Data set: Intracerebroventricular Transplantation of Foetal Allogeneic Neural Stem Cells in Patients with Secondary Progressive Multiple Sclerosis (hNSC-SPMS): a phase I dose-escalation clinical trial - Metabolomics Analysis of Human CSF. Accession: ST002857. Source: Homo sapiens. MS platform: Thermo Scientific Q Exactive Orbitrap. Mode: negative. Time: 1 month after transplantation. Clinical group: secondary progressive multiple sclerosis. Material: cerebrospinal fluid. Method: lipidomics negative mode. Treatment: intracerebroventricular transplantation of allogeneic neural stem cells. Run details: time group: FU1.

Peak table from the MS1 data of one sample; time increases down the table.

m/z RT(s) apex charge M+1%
214.0982 26 1.8e4 - -
416.9537 26 1.7e4 - -
391.1079 26 1.6e4 - -
147.0667 26 1.4e4 - -
283.0288 27 1.1e5 - -
164.0821 27 9.4e4 - -
151.0867 27 4.8e4 - -
152.0819 27 2.5e4 - -
180.0771 27 2.3e4 - -
219.1249 27 2.2e4 - -
213.0851 27 2.2e4 - -
193.1089 27 2.1e4 - -
180.1134 27 2.1e4 - -
237.1358 27 1.8e4 - -
199.1084 27 1.8e4 - -
146.0714 27 2.8e4 - -
433.0195 27 2.2e4 - -
166.0613 27 1.5e4 - -
173.1036 28 3.9e4 - -
543.1194 28 1.3e4 - -
168.0770 28 2.0e4 - -
233.1294 28 1.8e4 - -
176.9801 28 1.5e4 - -
267.1353 28 1.1e4 - -
284.0303 29 1.8e4 - -
132.0556 29 3.0e4 - -
280.1669 29 1.9e4 - -
176.0822 30 6.8e4 - -
136.0505 30 1.8e4 - -
241.1095 30 1.4e4 - -
286.9342 30 2.0e4 - -
131.0603 30 1.6e4 - -
374.0454 30 9.6e3 - -
150.9878 30 4.7e4 - -
158.0714 30 1.5e4 - -
182.9879 30 1.1e4 - -
192.1024 30 1.1e4 - -
138.0186 31 1.3e4 - -
326.9263 31 3.9e4 - -
204.9399 31 3.0e4 - -
351.0164 31 2.5e4 - -
310.9313 31 2.1e4 - -
325.9266 31 1.9e4 - -
307.9318 31 1.2e4 - -
168.0364 31 1.1e4 - -
168.9985 31 1.0e4 - -
225.0617 32 7.0e4 - -
320.9274 32 2.4e4 - -
322.9255 32 1.6e4 - -
328.9288 32 1.4e4 - -
308.9305 32 1.4e4 - -
344.9796 32 1.2e4 - -
130.0862 32 1.1e4 - -
304.9327 32 1.0e4 - -
257.1759 32 1.0e4 - -
176.0922 32 9.2e3 - -
142.0400 32 8.5e3 - -
224.0321 33 6.3e4 - -
209.0667 33 4.0e4 - -
243.0357 33 1.9e4 - -
152.9672 33 1.5e4 - -
268.1670 33 1.1e4 - -
290.1515 33 1.0e4 - -
247.0314 33 9.6e3 - -
305.0313 33 3.1e4 - -
323.9266 33 2.4e4 - -
242.0379 33 2.1e4 - -
200.1732 33 1.1e4 - -
276.1719 33 9.3e3 - -
269.0132 33 3.1e4 - -
227.0219 34 1.3e4 - -
178.0867 34 1.1e4 - -
710.9689 34 1.0e4 - -
244.1092 34 9.1e3 - -
285.1359 34 8.8e3 - -
288.1469 35 1.0e4 - -
157.0109 35 8.7e3 - -
202.9391 35 2.4e4 - -
191.1184 35 9.8e3 - -
194.0818 35 8.7e3 - -
144.0557 36 1.9e4 - -
282.9952 36 1.2e4 - -
272.1409 36 9.2e3 - -
524.1356 36 8.8e3 - -
293.1623 37 9.9e3 - -
302.1624 37 9.5e3 - -
257.1406 37 9.5e3 - -
181.0612 37 8.5e3 - -
129.9746 37 8.0e3 - -
308.1620 37 1.5e4 - -
217.0981 37 1.0e4 - -
212.0930 37 9.4e3 - -
532.9467 37 9.2e3 - -
236.1042 38 2.0e4 - -
183.0665 38 7.3e3 - -
257.1508 38 1.3e4 - -
219.0885 38 1.2e4 - -
194.1181 38 1.1e4 - -
218.1044 38 9.8e3 - -
237.1496 38 9.8e3 - -
138.0743 38 9.8e3 - -
274.1313 38 7.7e3 - -
201.9404 38 2.0e4 - -
317.0371 38 9.4e3 - -
279.1465 39 1.0e4 - -
321.1198 39 8.8e3 - -
151.0697 39 8.3e3 - -
242.1045 39 7.6e3 - -
142.0499 39 1.1e4 - -
225.1857 39 1.0e4 - -
207.0772 39 1.0e4 - -
200.1733 39 9.6e3 - -
402.9244 39 8.7e3 - -
270.1361 40 1.1e4 - -
320.1983 40 8.8e3 - -
346.0561 40 1.0e4 - -
167.1181 40 9.9e3 - -
189.0664 40 8.6e3 - -
263.1404 41 9.7e3 - -
265.1309 41 9.4e3 - -
259.0831 41 8.9e3 - -
183.1384 41 8.4e3 - -
324.1932 41 8.2e3 - -
398.9878 41 6.8e3 - -
129.9746 41 9.4e3 - -
200.9396 42 1.3e4 - -
228.1141 42 1.1e4 - -
303.1466 42 7.5e3 - -
304.1671 42 7.1e3 - -
226.1559 43 7.9e3 - -
166.0977 43 3.9e4 - -
231.1137 43 9.1e3 - -
152.9671 43 8.6e3 - -
244.1202 43 1.5e4 - -
189.0664 43 8.9e3 - -
247.1452 43 8.1e3 - -
146.0350 43 8.0e3 - -
164.0901 43 7.4e3 - -
207.0882 44 1.2e4 - -
201.1240 44 8.1e3 - -
623.0011 44 9.9e3 - -
253.1196 44 9.2e3 - -
224.1038 45 1.2e4 - -
156.9899 45 8.7e3 - -
374.0454 45 8.6e3 - -
210.0881 45 8.6e3 - -
621.0010 45 8.0e3 - -
321.1934 45 7.0e3 - -
191.1013 45 9.3e3 - -
244.1092 45 8.3e3 - -
294.1464 46 1.1e4 - -
142.0400 46 9.6e3 - -
285.1358 46 7.7e3 - -
271.1666 46 7.6e3 - -
187.1333 46 7.5e3 - -
147.0554 46 2.9e4 - -
212.1036 46 2.7e4 - -
173.0824 46 1.4e4 - -
251.1514 46 1.4e4 - -
324.1931 46 9.0e3 - -
187.1082 46 8.8e3 - -
186.0775 46 8.5e3 - -
153.1023 47 8.1e4 - -
198.0589 47 4.2e4 1 21
191.0820 47 4.1e4 - -
213.1241 47 2.2e4 - -
178.0615 47 1.5e4 - -
187.0619 47 9.7e3 - -
319.1777 47 8.5e3 - -
188.0924 47 8.3e3 - -
161.8932 47 8.6e4 - -
158.8922 47 8.3e4 - -
127.0865 47 3.6e4 - -
209.1041 47 1.1e4 - -
170.0716 47 9.4e3 - -
229.1191 47 8.8e3 - -
272.1514 47 8.7e3 - -
137.0345 47 1.3e4 - -
161.0824 47 1.1e4 - -
317.0371 47 1.1e4 - -
238.8916 47 1.1e4 - -
262.1200 47 1.0e4 - -
243.1350 47 1.0e4 - -
265.1309 47 9.7e3 - -
190.0617 47 9.3e3 - -
218.1044 47 8.9e3 - -
227.0936 48 1.3e4 - -
303.1829 48 1.1e4 - -
228.1142 48 9.9e3 - -
168.1134 48 1.9e4 - -
207.1246 48 1.5e4 - -
194.1294 48 1.2e4 - -
212.1402 48 1.2e4 - -
300.9534 48 1.2e4 - -
305.1623 48 1.2e4 - -
217.0981 48 1.0e4 - -
212.0931 48 8.8e3 - -
265.1672 48 8.7e3 - -
244.1555 48 8.6e3 - -
198.0879 48 8.0e3 - -
